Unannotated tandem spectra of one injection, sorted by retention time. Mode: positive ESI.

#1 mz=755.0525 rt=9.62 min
99.0842 ... 32
117.0949 ... 100
175.1383 ... 51
186.1326 ... 36
226.9578 ... 39
233.1786 ... 62

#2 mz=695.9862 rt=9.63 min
87.0465 ... 100
115.0805 ... 5
117.0935 ... 9
145.0880 ... 7
158.9678 ... 7
175.1357 ... 6
200.1262 ... 8
203.1329 ... 34
226.9574 ... 10
233.1790 ... 5
261.1752 ... 10
341.2000 ... 7
675.4571 ... 20
675.9620 ... 12

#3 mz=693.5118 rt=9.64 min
87.0461 ... 100
117.0956 ... 12
145.0883 ... 15
175.1376 ... 7
200.1251 ... 5
203.1326 ... 28
226.9573 ... 5
233.1815 ... 6
261.1752 ... 9
319.2183 ... 5
341.2067 ... 6
649.4272 ... 5
675.4608 ... 7
691.4631 ... 13

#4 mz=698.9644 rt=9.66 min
87.0465 ... 25
145.0890 ... 4
200.1277 ... 2
203.1329 ... 7
226.9576 ... 3
261.1754 ... 2
341.1999 ... 2
417.2526 ... 4
475.2956 ... 2
649.4195 ... 2
675.4677 ... 7
675.9528 ... 6
676.4651 ... 3
698.9685 ... 100

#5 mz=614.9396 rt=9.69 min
87.0470 ... 19
99.0821 ... 39
157.1271 ... 71
158.9687 ... 21
215.1737 ... 31
402.8260 ... 24
444.7797 ... 17
594.4150 ... 32
594.9121 ... 21
611.4020 ... 71
611.9011 ... 100
612.9056 ... 30

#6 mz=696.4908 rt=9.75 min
87.0453 ... 100
203.1322 ... 21
226.9573 ... 20
675.4579 ... 31
693.4876 ... 31

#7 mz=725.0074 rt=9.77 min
87.0461 ... 100
88.0492 ... 6
117.0941 ... 18
145.0888 ... 10
175.1371 ... 10
200.1270 ... 12
203.1331 ... 24
229.1480 ... 10
261.1764 ... 9
341.2008 ... 6
417.2524 ... 6
457.2896 ... 5
533.3346 ... 7
704.4797 ... 8

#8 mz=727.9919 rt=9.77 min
87.0458 ... 23
200.1266 ... 4
203.1331 ... 8
261.1766 ... 4
341.1957 ... 4
417.2524 ... 4
704.4888 ... 4
704.9848 ... 6
724.8301 ... 11
725.1655 ... 13
725.5048 ... 12
725.8431 ... 13
726.1831 ... 8
727.9901 ... 100

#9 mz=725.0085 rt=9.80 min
87.0464 ... 100
117.0940 ... 11
145.0894 ... 8
175.1367 ... 7
200.1271 ... 8
203.1326 ... 28
233.1788 ... 7
261.1724 ... 9
319.2164 ... 7
417.2542 ... 8
475.2967 ... 6
533.3392 ... 6
704.9857 ... 8
707.4705 ... 6

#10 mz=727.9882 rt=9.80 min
87.0460 ... 25
88.0481 ... 2
203.1323 ... 5
261.1779 ... 4
341.2005 ... 2
417.2580 ... 3
704.4885 ... 5
704.9902 ... 4
724.8314 ... 7
725.1678 ... 8
725.5029 ... 10
725.8461 ... 8
726.1741 ... 4
727.9901 ... 100

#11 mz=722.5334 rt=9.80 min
81.0333 ... 5
87.0461 ... 100
99.0837 ... 5
117.0935 ... 12
157.1255 ... 6
175.1390 ... 23
200.1265 ... 12
203.1332 ... 29
261.1745 ... 6
417.2524 ... 8
475.2979 ... 6
533.3427 ... 6
539.5351 ... 7
704.4891 ... 9

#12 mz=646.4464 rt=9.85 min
99.0849 ... 3
157.1280 ... 8
158.1310 ... 5
371.2462 ... 3
623.9350 ... 3
646.4408 ... 100

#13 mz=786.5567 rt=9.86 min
87.0473 ... 10
117.0948 ... 14
175.1370 ... 8
186.1300 ... 6
331.2213 ... 6
389.2594 ... 7
505.3454 ... 9
563.3913 ... 6
783.2186 ... 7
783.5524 ... 10
783.8973 ... 15
784.2224 ... 10
784.5587 ... 10
786.5566 ... 100

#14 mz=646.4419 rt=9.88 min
90.9800 ... 3
99.0847 ... 7
115.0803 ... 3
157.1270 ... 13
206.1419 ... 3
215.1679 ... 3
226.9577 ... 3
353.2403 ... 5
371.2524 ... 3
623.4494 ... 4
623.9436 ... 4
646.4448 ... 100

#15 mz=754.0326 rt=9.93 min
87.0458 ... 100
88.0502 ... 9
117.0920 ... 13
145.0899 ... 20
175.1369 ... 14
200.1245 ... 9
203.1308 ... 42
229.1461 ... 8
261.1742 ... 17
341.2087 ... 10
417.2537 ... 7
475.2972 ... 12
733.5077 ... 9
734.0216 ... 13

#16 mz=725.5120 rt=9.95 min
87.0464 ... 100
186.1291 ... 10
200.1300 ... 10
203.1343 ... 17
226.9557 ... 10
380.2611 ... 8
409.7819 ... 10
447.3006 ... 11
467.3286 ... 12
475.2930 ... 13
505.3528 ... 11
525.3566 ... 12
563.3885 ... 10
725.5037 ... 74

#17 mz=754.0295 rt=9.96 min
87.0460 ... 100
88.0500 ... 9
117.0933 ... 16
145.0896 ... 7
175.1364 ... 12
200.1252 ... 16
203.1327 ... 43
261.1762 ... 12
319.2217 ... 6
341.2009 ... 10
359.2076 ... 6
417.2592 ... 9
733.5059 ... 11
734.4960 ... 7

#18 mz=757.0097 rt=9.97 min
87.0463 ... 25
88.0515 ... 2
200.1268 ... 5
203.1338 ... 5
261.1798 ... 4
319.2212 ... 3
341.1961 ... 2
417.2540 ... 3
533.3323 ... 3
733.5012 ... 4
734.0064 ... 4
734.5173 ... 2
754.5348 ... 2
757.0117 ... 100

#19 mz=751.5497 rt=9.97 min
87.0462 ... 100
117.0944 ... 7
145.0895 ... 12
175.1388 ... 17
200.1265 ... 21
203.1326 ... 40
233.1804 ... 9
261.1787 ... 9
359.2134 ... 8
417.2531 ... 7
475.2922 ... 6
533.3362 ... 6
707.4707 ... 8
733.5040 ... 8

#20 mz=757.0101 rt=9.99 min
87.0463 ... 25
145.0894 ... 3
200.1259 ... 4
203.1336 ... 8
255.1644 ... 3
261.1753 ... 3
359.2147 ... 2
417.2543 ... 4
591.3742 ... 2
707.4625 ... 2
733.4963 ... 4
734.0031 ... 2
754.5362 ... 2
757.0104 ... 100

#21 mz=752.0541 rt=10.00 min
87.0463 ... 100
117.0941 ... 17
145.0906 ... 9
175.1372 ... 8
200.1276 ... 11
203.1333 ... 33
261.1777 ... 14
341.2005 ... 6
417.2499 ... 8
475.3011 ... 6
591.3804 ... 8
726.1785 ... 6
733.5151 ... 7
748.5123 ... 6

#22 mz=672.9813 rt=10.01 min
87.0456 ... 15
99.0827 ... 17
117.0948 ... 21
157.1258 ... 70
175.1393 ... 17
216.9294 ... 12
226.9523 ... 13
352.8429 ... 16
652.4539 ... 22
652.9604 ... 18
669.4477 ... 46
669.9455 ... 100
670.4438 ... 42
670.9478 ... 19

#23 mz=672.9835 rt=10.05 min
99.0846 ... 17
157.1262 ... 73
158.1305 ... 15
215.1692 ... 17
352.8444 ... 17
371.2466 ... 17
646.9485 ... 18
652.4650 ... 18
652.9505 ... 17
669.4460 ... 75
669.9481 ... 100
670.4478 ... 48
670.9526 ... 19
671.4708 ... 23

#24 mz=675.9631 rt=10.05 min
87.0451 ... 5
99.0831 ... 4
115.0780 ... 4
157.1263 ... 20
357.2848 ... 8
371.2478 ... 4
429.2895 ... 6
631.4118 ... 4
652.4573 ... 8
652.9453 ... 5
653.4570 ... 5
675.9591 ... 100

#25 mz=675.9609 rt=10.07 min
87.0475 ... 4
99.0821 ... 5
157.1272 ... 18
200.9542 ... 5
215.1693 ... 4
216.9235 ... 4
226.9591 ... 3
357.2872 ... 10
358.2968 ... 3
652.4626 ... 10
652.9608 ... 4
653.4633 ... 6
675.9653 ... 100

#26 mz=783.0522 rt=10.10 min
87.0464 ... 100
88.0499 ... 5
117.0937 ... 10
145.0905 ... 16
157.1270 ... 5
200.1261 ... 9
203.1323 ... 22
204.1364 ... 7
233.1831 ... 12
319.2204 ... 8
341.2033 ... 8
763.0319 ... 7
779.5272 ... 8
783.0472 ... 7

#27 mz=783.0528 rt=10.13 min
87.0463 ... 100
88.0489 ... 9
117.0941 ... 16
145.0903 ... 12
157.1268 ... 7
175.1378 ... 12
200.1252 ... 12
203.1320 ... 38
233.1810 ... 12
261.1753 ... 11
417.2531 ... 7
475.2962 ... 12
762.5190 ... 8
783.0535 ... 9

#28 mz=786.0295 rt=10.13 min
81.0351 ... 2
87.0463 ... 30
200.1255 ... 5
203.1319 ... 8
261.1755 ... 4
319.2233 ... 2
341.1959 ... 3
475.2924 ... 3
762.5272 ... 3
763.0259 ... 2
783.0599 ... 3
783.5596 ... 3
784.0502 ... 2
786.0306 ... 100

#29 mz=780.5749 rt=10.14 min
81.0331 ... 9
87.0464 ... 100
117.0948 ... 18
145.0893 ... 8
175.1366 ... 11
200.1255 ... 14
203.1334 ... 34
229.1474 ... 7
233.1802 ... 8
261.1770 ... 11
319.2195 ... 7
341.1995 ... 10
417.2552 ... 9
533.3400 ... 7

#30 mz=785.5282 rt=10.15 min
87.0467 ... 25
200.1253 ... 5
203.1324 ... 7
261.1742 ... 3
319.2171 ... 3
417.2569 ... 2
533.3439 ... 2
649.4244 ... 2
762.5282 ... 3
763.0284 ... 2
765.5085 ... 2
783.5557 ... 3
783.8930 ... 2
785.5304 ... 100

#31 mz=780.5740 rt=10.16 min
87.0461 ... 100
99.0830 ... 8
117.0935 ... 11
145.0894 ... 10
175.1364 ... 9
200.1263 ... 17
203.1329 ... 38
233.1805 ... 13
261.1760 ... 8
399.2399 ... 12
417.2581 ... 9
475.2953 ... 9
762.5346 ... 8
765.4990 ... 9

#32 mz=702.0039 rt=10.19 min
87.0446 ... 10
90.9790 ... 12
115.0793 ... 12
157.1258 ... 46
158.1280 ... 10
158.9681 ... 14
226.9580 ... 31
430.9195 ... 9
681.9678 ... 9
698.4653 ... 84
698.9647 ... 100
699.4620 ... 38
699.9838 ... 18
700.4778 ... 11

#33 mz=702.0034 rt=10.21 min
87.0463 ... 17
90.9796 ... 16
99.0828 ... 18
115.0792 ... 25
157.1259 ... 98
158.1267 ... 16
158.9665 ... 19
215.1653 ... 26
226.9564 ... 81
681.4815 ... 19
698.4662 ... 51
698.9597 ... 100
699.4677 ... 49
699.9719 ... 24

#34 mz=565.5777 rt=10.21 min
90.9779 ... 10
158.9675 ... 22
226.9566 ... 22
281.2989 ... 17
282.2849 ... 91
283.2890 ... 15
299.3118 ... 28
309.3332 ... 18
310.3175 ... 100
311.3207 ... 20
327.3444 ... 24
328.3454 ... 7
562.3438 ... 7
565.5720 ... 8

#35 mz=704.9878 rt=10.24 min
87.0464 ... 4
99.0830 ... 3
157.1262 ... 16
158.9668 ... 8
226.9564 ... 10
353.2352 ... 4
669.4415 ... 2
681.4856 ... 6
681.9760 ... 4
701.9958 ... 3
704.9839 ... 100

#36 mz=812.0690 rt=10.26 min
87.0461 ... 100
88.0492 ... 7
117.0937 ... 18
145.0893 ... 12
175.1371 ... 12
200.1266 ... 24
203.1311 ... 36
204.1375 ... 9
229.1468 ... 11
233.1803 ... 16
258.1679 ... 6
261.1768 ... 20
475.2936 ... 9
812.0785 ... 17

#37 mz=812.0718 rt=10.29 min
87.0458 ... 100
117.0933 ... 15
145.0882 ... 10
200.1264 ... 11
203.1321 ... 43
204.1367 ... 7
229.1481 ... 6
233.1799 ... 8
261.1747 ... 17
319.2179 ... 6
341.2026 ... 7
475.2960 ... 7
791.5462 ... 6
792.0476 ... 6

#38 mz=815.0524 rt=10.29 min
87.0463 ... 25
99.0831 ... 2
145.0893 ... 2
200.1253 ... 5
203.1320 ... 9
261.1727 ... 3
319.2200 ... 3
341.2001 ... 2
417.2556 ... 2
475.2965 ... 2
812.0815 ... 2
812.5683 ... 4
813.0722 ... 2
815.0510 ... 100

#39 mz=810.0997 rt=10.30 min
87.0462 ... 100
117.0932 ... 15
145.0896 ... 16
175.1370 ... 13
200.1251 ... 26
203.1324 ... 40
233.1785 ... 8
261.1754 ... 15
319.2199 ... 12
341.2030 ... 11
359.2156 ... 7
417.2520 ... 9
475.2941 ... 8
807.5175 ... 8

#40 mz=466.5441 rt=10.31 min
158.9702 ... 4
466.5437 ... 100

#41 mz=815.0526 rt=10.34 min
87.0457 ... 24
145.0912 ... 2
200.1261 ... 3
203.1310 ... 7
229.1504 ... 2
261.1761 ... 2
319.2212 ... 2
399.2390 ... 2
417.2562 ... 2
533.3386 ... 2
649.4302 ... 2
812.0734 ... 3
812.5762 ... 2
815.0519 ... 100

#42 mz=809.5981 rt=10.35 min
87.0460 ... 100
117.0952 ... 14
145.0894 ... 7
175.1377 ... 12
200.1287 ... 12
203.1327 ... 34
229.1468 ... 11
261.1750 ... 9
341.1998 ... 8
417.2383 ... 7
475.2978 ... 6
649.4356 ... 8
707.4642 ... 8
807.5372 ... 7

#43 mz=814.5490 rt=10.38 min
81.0330 ... 4
87.0463 ... 12
145.0897 ... 2
203.1327 ... 6
226.9567 ... 3
229.1450 ... 3
261.1703 ... 3
341.2025 ... 3
417.2525 ... 4
649.4239 ... 3
733.5099 ... 4
812.0728 ... 2
812.5857 ... 3
814.5514 ... 100

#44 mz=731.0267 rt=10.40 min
87.0467 ... 28
99.0814 ... 25
117.0946 ... 24
157.1262 ... 90
158.1283 ... 21
215.1681 ... 29
226.9549 ... 26
233.1782 ... 17
710.5072 ... 19
711.0035 ... 17
727.4819 ... 68
727.9852 ... 100
728.4885 ... 44
728.9844 ... 18

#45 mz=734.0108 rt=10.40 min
81.0337 ... 3
87.0466 ... 4
99.0827 ... 6
157.1260 ... 22
158.9668 ... 8
177.1236 ... 5
215.1689 ... 7
226.9555 ... 9
371.2416 ... 3
429.2924 ... 6
710.5164 ... 7
711.0085 ... 4
711.5056 ... 4
734.0052 ... 100

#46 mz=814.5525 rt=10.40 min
87.0458 ... 20
115.0813 ... 3
117.0935 ... 3
157.1255 ... 2
200.1236 ... 6
203.1347 ... 7
229.1487 ... 4
261.1778 ... 5
341.1993 ... 3
417.2510 ... 4
475.2955 ... 3
733.5004 ... 6
812.0759 ... 2
814.5498 ... 100

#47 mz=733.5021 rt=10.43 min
87.0455 ... 4
90.9757 ... 2
99.0832 ... 5
157.1255 ... 18
158.9676 ... 5
215.1668 ... 2
226.9556 ... 12
371.2466 ... 2
411.2786 ... 2
429.2902 ... 4
469.3333 ... 2
733.5027 ... 100

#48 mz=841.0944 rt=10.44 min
87.0457 ... 100
117.0940 ... 18
145.0867 ... 7
175.1371 ... 9
200.1248 ... 20
203.1325 ... 43
226.9546 ... 10
229.1465 ... 12
233.1818 ... 14
258.1691 ... 12
261.1751 ... 12
417.2535 ... 9
838.6134 ... 6
841.0986 ... 13

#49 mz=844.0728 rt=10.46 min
87.0463 ... 23
117.0932 ... 2
200.1241 ... 6
203.1319 ... 7
226.9601 ... 2
233.1811 ... 2
261.1755 ... 4
341.2004 ... 2
841.0866 ... 3
841.5983 ... 9
841.9227 ... 2
842.0878 ... 3
842.2675 ... 2
844.0730 ... 100

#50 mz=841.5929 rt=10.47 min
87.0460 ... 100
99.0844 ... 6
117.0935 ... 18
145.0889 ... 7
175.1362 ... 11
200.1254 ... 15
203.1315 ... 31
226.9533 ... 6
258.1660 ... 7
261.1759 ... 13
319.2161 ... 6
341.1985 ... 7
417.2488 ... 13
841.5936 ... 23

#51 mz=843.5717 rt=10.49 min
87.0457 ... 24
117.0933 ... 2
145.0883 ... 3
200.1263 ... 7
203.1322 ... 9
229.1489 ... 3
258.1686 ... 3
261.1747 ... 5
319.2152 ... 3
417.2513 ... 2
841.0897 ... 4
841.5961 ... 5
841.9328 ... 4
843.5705 ... 100

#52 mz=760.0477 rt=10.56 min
117.0919 ... 15
157.1259 ... 66
175.1356 ... 12
177.1235 ... 21
215.1703 ... 14
216.9262 ... 25
218.9253 ... 13
226.9563 ... 48
273.2130 ... 13
756.5080 ... 100
757.0029 ... 86
757.5115 ... 59
758.0154 ... 27
758.5249 ... 12

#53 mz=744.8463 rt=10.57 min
87.0454 ... 28
99.0835 ... 8
117.0938 ... 7
200.1272 ... 12
203.1301 ... 9
233.1830 ... 7
261.1767 ... 8
341.1988 ... 9
438.2973 ... 8
467.8247 ... 6
496.3348 ... 8
539.8546 ... 8
728.8374 ... 7
744.8466 ... 100

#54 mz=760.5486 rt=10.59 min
99.0820 ... 21
117.0950 ... 13
157.1250 ... 86
158.9653 ... 11
215.1694 ... 18
216.9276 ... 30
226.9576 ... 45
420.8927 ... 12
429.2894 ... 18
740.0175 ... 13
756.5195 ... 17
757.0084 ... 100
757.5061 ... 67
758.0184 ... 34

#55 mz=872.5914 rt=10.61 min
87.0465 ... 29
117.0940 ... 4
145.0919 ... 2
157.1260 ... 3
200.1254 ... 5
203.1321 ... 8
226.9560 ... 5
229.1484 ... 2
261.1738 ... 4
319.2206 ... 4
417.2531 ... 2
870.1152 ... 6
870.6163 ... 5
872.5919 ... 100

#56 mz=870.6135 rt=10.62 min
87.0462 ... 100
117.0923 ... 8
145.0873 ... 12
175.1376 ... 7
200.1264 ... 13
203.1319 ... 36
226.9551 ... 13
229.1467 ... 8
255.1644 ... 8
261.1763 ... 17
319.2162 ... 8
399.2455 ... 7
475.2902 ... 7
870.6201 ... 24

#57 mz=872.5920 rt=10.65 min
87.0462 ... 22
99.0828 ... 3
200.1271 ... 6
203.1320 ... 12
229.1459 ... 3
258.1691 ... 2
261.1760 ... 4
319.2155 ... 2
359.2089 ... 2
475.2945 ... 2
823.5491 ... 2
870.1167 ... 4
870.6144 ... 7
872.5911 ... 100

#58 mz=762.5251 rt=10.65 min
99.0817 ... 7
157.1252 ... 21
158.9666 ... 7
177.1200 ... 9
184.8927 ... 5
216.9291 ... 12
226.9554 ... 21
420.7980 ... 7
727.5132 ... 5
744.5059 ... 7
745.1884 ... 6
759.5213 ... 5
762.5209 ... 100

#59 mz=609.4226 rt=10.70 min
87.0464 ... 8
117.0934 ... 4
158.9684 ... 6
175.1384 ... 6
200.9549 ... 6
282.2799 ... 7
299.3106 ... 4
389.2575 ... 7
447.2961 ... 7
496.3387 ... 5
505.3495 ... 7
563.3864 ... 4
607.3776 ... 4
609.4243 ... 100

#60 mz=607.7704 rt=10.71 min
96.9235 ... 28
158.9669 ... 31
200.9553 ... 55
216.9260 ... 54
282.2837 ... 30
310.3180 ... 49
342.7234 ... 27
409.2775 ... 36
438.2956 ... 45
563.3770 ... 25
604.4211 ... 100
605.4077 ... 64

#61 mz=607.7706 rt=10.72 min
87.0463 ... 100
117.0942 ... 64
175.1371 ... 79
200.9550 ... 63
216.9282 ... 53
282.2820 ... 39
299.3163 ... 43
310.3154 ... 47
380.2553 ... 66
389.2503 ... 51
447.2988 ... 89
545.3789 ... 41
604.4187 ... 77
605.4167 ... 87

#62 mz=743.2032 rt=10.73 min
87.0452 ... 100
117.0943 ... 71
157.1276 ... 55
158.9712 ... 36
175.1371 ... 46
186.1276 ... 43
203.1323 ... 44
216.9272 ... 62
389.2577 ... 36
409.2778 ... 36
438.2986 ... 52
496.3335 ... 49
621.4280 ... 74
679.4696 ... 43

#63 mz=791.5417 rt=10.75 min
87.0471 ... 6
99.0828 ... 10
157.1270 ... 21
215.1691 ... 3
216.9276 ... 15
226.9557 ... 11
420.8979 ... 4
429.2866 ... 4
745.1910 ... 4
756.5193 ... 3
768.5518 ... 3
769.0370 ... 4
789.5816 ... 5
791.5440 ... 100

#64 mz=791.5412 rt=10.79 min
99.0837 ... 4
115.0781 ... 4
117.0918 ... 3
157.1270 ... 16
206.1444 ... 7
215.1675 ... 5
216.9266 ... 6
226.9555 ... 7
235.1664 ... 3
352.9061 ... 4
429.2888 ... 3
744.8520 ... 3
789.5743 ... 4
791.5474 ... 100

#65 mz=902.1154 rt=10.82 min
81.0333 ... 3
87.0457 ... 20
158.9679 ... 2
200.1245 ... 7
203.1308 ... 11
226.9545 ... 6
261.1750 ... 5
283.2714 ... 3
309.2851 ... 2
417.2537 ... 3
899.1326 ... 5
899.6377 ... 8
900.1438 ... 5
902.1155 ... 100

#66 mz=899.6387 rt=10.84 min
87.0456 ... 100
117.0947 ... 12
145.0889 ... 16
175.1381 ... 15
200.1275 ... 15
203.1328 ... 34
204.1382 ... 12
226.9566 ... 23
229.1469 ... 14
233.1823 ... 13
261.1752 ... 22
309.2804 ... 11
417.2501 ... 10
899.6321 ... 21

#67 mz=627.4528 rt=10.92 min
80.9489 ... 16
90.9800 ... 29
158.9669 ... 62
216.9261 ... 48
218.9246 ... 24
226.9551 ... 100
371.2473 ... 18
389.2518 ... 19
447.2930 ... 27
505.3463 ... 21
506.3549 ... 17
563.3867 ... 27
621.4265 ... 21
625.9037 ... 21

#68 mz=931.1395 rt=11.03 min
87.0457 ... 21
117.0939 ... 3
200.1266 ... 3
203.1312 ... 11
226.9558 ... 5
283.2657 ... 6
309.2835 ... 27
310.2882 ... 6
928.1531 ... 3
928.6483 ... 8
929.0029 ... 3
929.1707 ... 6
929.3197 ... 11
931.1340 ... 100

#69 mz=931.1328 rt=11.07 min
87.0471 ... 15
200.1260 ... 5
226.9557 ... 6
261.1743 ... 4
283.2674 ... 9
309.2831 ... 28
310.2871 ... 8
319.2136 ... 4
475.2950 ... 4
928.1440 ... 5
928.6678 ... 4
928.9851 ... 7
929.3201 ... 9
931.1350 ... 100

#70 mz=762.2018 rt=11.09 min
87.0470 ... 85
117.0938 ... 56
145.0902 ... 28
158.9654 ... 49
200.1268 ... 44
203.1309 ... 51
216.9256 ... 77
218.9234 ... 27
226.9579 ... 100
261.1738 ... 40
420.8917 ... 27
533.3386 ... 28
727.4855 ... 30
744.1694 ... 28

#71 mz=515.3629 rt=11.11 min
90.9767 ... 8
106.9525 ... 4
158.9681 ... 15
184.8942 ... 5
226.9569 ... 8
252.8820 ... 4
469.3226 ... 5
515.3608 ... 100

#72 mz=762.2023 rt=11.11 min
87.0457 ... 69
90.9792 ... 17
99.0828 ... 19
117.0951 ... 21
157.1217 ... 15
158.9675 ... 20
175.1328 ... 17
203.1302 ... 25
216.9260 ... 54
226.9564 ... 100
284.9134 ... 19
352.9043 ... 24
399.2425 ... 16
597.4067 ... 16

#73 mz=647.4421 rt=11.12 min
90.9777 ... 11
117.0955 ... 11
158.9668 ... 14
216.9245 ... 12
218.9176 ... 8
226.9575 ... 16
380.2514 ... 9
389.2578 ... 9
447.2999 ... 10
621.4285 ... 9
628.7630 ... 9
647.4397 ... 100

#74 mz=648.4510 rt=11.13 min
90.9773 ... 5
117.0922 ... 6
158.9691 ... 18
164.9241 ... 14
175.1387 ... 6
216.9274 ... 11
226.9565 ... 15
389.2518 ... 9
409.2728 ... 5
447.3050 ... 9
621.4252 ... 6
646.4294 ... 13
646.9365 ... 12
648.4509 ... 100

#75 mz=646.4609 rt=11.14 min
158.9638 ... 49
164.9245 ... 62
175.1354 ... 45
216.9244 ... 52
226.9542 ... 100
313.2016 ... 65
389.2560 ... 34
447.2963 ... 54
467.3178 ... 35
505.3372 ... 34
563.3910 ... 56
643.4384 ... 32

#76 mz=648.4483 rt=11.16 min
117.0926 ... 5
158.9678 ... 5
175.1386 ... 5
226.9538 ... 13
389.2552 ... 4
438.2889 ... 5
447.2962 ... 10
467.8152 ... 4
563.3803 ... 5
621.4174 ... 6
622.4247 ... 5
646.4338 ... 15
646.9346 ... 13
648.4514 ... 100

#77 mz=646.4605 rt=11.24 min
87.0460 ... 100
117.0923 ... 69
158.9616 ... 32
313.2016 ... 34
380.2515 ... 40
389.2532 ... 68
409.2718 ... 46
438.2961 ... 42
447.3007 ... 87
496.3351 ... 44
505.3447 ... 67
563.3859 ... 49
621.4235 ... 45
632.4273 ... 40

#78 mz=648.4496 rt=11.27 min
87.0464 ... 8
117.0906 ... 3
226.9555 ... 6
380.2566 ... 5
389.2544 ... 6
409.2728 ... 7
438.2944 ... 3
447.2996 ... 6
505.3398 ... 6
563.3848 ... 4
621.4266 ... 8
646.4299 ... 9
646.9376 ... 7
648.4476 ... 100

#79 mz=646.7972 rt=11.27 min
87.0451 ... 66
117.0936 ... 67
158.9663 ... 61
313.2017 ... 52
380.2496 ... 59
389.2502 ... 52
438.2912 ... 45
438.7985 ... 44
447.2996 ... 90
467.3097 ... 47
505.3449 ... 100
563.3893 ... 74
621.4271 ... 73
632.4356 ... 50

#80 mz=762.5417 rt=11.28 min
87.0451 ... 55
117.0919 ... 24
203.1319 ... 26
216.9276 ... 39
226.9530 ... 100
351.2296 ... 16
352.9034 ... 20
362.9280 ... 22
467.3084 ... 19
505.3413 ... 17
525.3605 ... 21
727.9825 ... 23
737.5129 ... 17
759.5122 ... 24

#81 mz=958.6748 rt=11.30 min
87.0457 ... 20
203.1325 ... 7
265.2592 ... 7
309.2835 ... 100
310.2876 ... 22
311.2900 ... 5
911.9725 ... 5
934.9885 ... 7
935.3272 ... 10
935.6590 ... 9
935.9831 ... 5
957.0184 ... 5
957.1636 ... 4
958.6706 ... 53

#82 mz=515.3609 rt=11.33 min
90.9772 ... 9
107.9696 ... 14
158.9680 ... 9
175.0376 ... 5
176.0692 ... 7
184.8893 ... 6
226.9526 ... 11
243.9486 ... 5
469.3136 ... 6
513.3441 ... 5
515.3618 ... 100

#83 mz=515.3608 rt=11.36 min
90.9787 ... 7
107.9677 ... 4
158.9657 ... 13
175.9571 ... 4
184.8887 ... 6
226.9565 ... 9
469.3176 ... 4
513.3895 ... 4
515.3616 ... 100

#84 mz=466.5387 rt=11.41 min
158.9676 ... 10
159.9707 ... 4
226.9584 ... 4
242.2885 ... 4
466.5419 ... 100

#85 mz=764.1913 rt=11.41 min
81.0321 ... 6
87.0457 ... 10
117.0938 ... 8
216.9240 ... 11
226.9541 ... 38
313.2017 ... 10
409.2677 ... 8
438.3017 ... 8
447.3004 ... 11
467.3112 ... 10
496.3309 ... 9
679.4673 ... 6
762.5184 ... 21
764.1974 ... 100

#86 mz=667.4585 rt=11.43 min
87.0450 ... 17
90.9789 ... 12
117.0920 ... 4
158.9670 ... 35
203.1279 ... 5
226.9543 ... 36
380.2440 ... 4
447.2968 ... 7
475.2953 ... 5
516.3572 ... 4
646.4349 ... 4
648.1086 ... 12
667.4590 ... 100

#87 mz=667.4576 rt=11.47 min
87.0462 ... 11
90.9768 ... 5
158.9670 ... 16
226.9565 ... 24
229.1473 ... 4
389.2529 ... 3
409.2735 ... 4
417.2510 ... 4
447.2961 ... 3
467.3145 ... 6
505.3450 ... 4
525.3578 ... 3
563.3784 ... 3
667.4565 ... 100

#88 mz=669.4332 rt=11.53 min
158.9660 ... 6
226.9547 ... 14
666.7783 ... 44
667.1118 ... 55
667.4559 ... 100
667.7950 ... 91
669.4376 ... 16

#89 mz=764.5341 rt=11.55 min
117.0942 ... 8
158.9669 ... 11
216.9269 ... 11
218.9213 ... 8
226.9541 ... 31
438.2944 ... 9
447.2964 ... 9
467.3138 ... 12
496.3351 ... 10
496.8404 ... 8
554.3716 ... 9
762.5197 ... 15
763.0245 ... 8
764.5375 ... 100

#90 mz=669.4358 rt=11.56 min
158.9662 ... 4
226.9548 ... 8
666.7777 ... 39
667.1134 ... 41
667.4577 ... 90
667.7944 ... 100
669.4350 ... 13

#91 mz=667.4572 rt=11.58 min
87.0450 ... 7
158.9651 ... 5
226.9532 ... 14
351.2316 ... 4
380.2473 ... 6
389.2542 ... 3
409.2778 ... 4
438.2952 ... 4
447.2971 ... 5
467.3156 ... 3
496.3367 ... 3
505.3419 ... 6
621.4259 ... 7
667.4592 ... 100

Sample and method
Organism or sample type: Mus musculus
Mass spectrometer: maXis
Study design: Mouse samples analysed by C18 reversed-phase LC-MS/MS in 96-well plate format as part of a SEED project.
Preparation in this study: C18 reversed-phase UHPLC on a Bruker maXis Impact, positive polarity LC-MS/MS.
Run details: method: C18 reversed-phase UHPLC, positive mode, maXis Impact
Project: SEED - select analysis files
MassIVE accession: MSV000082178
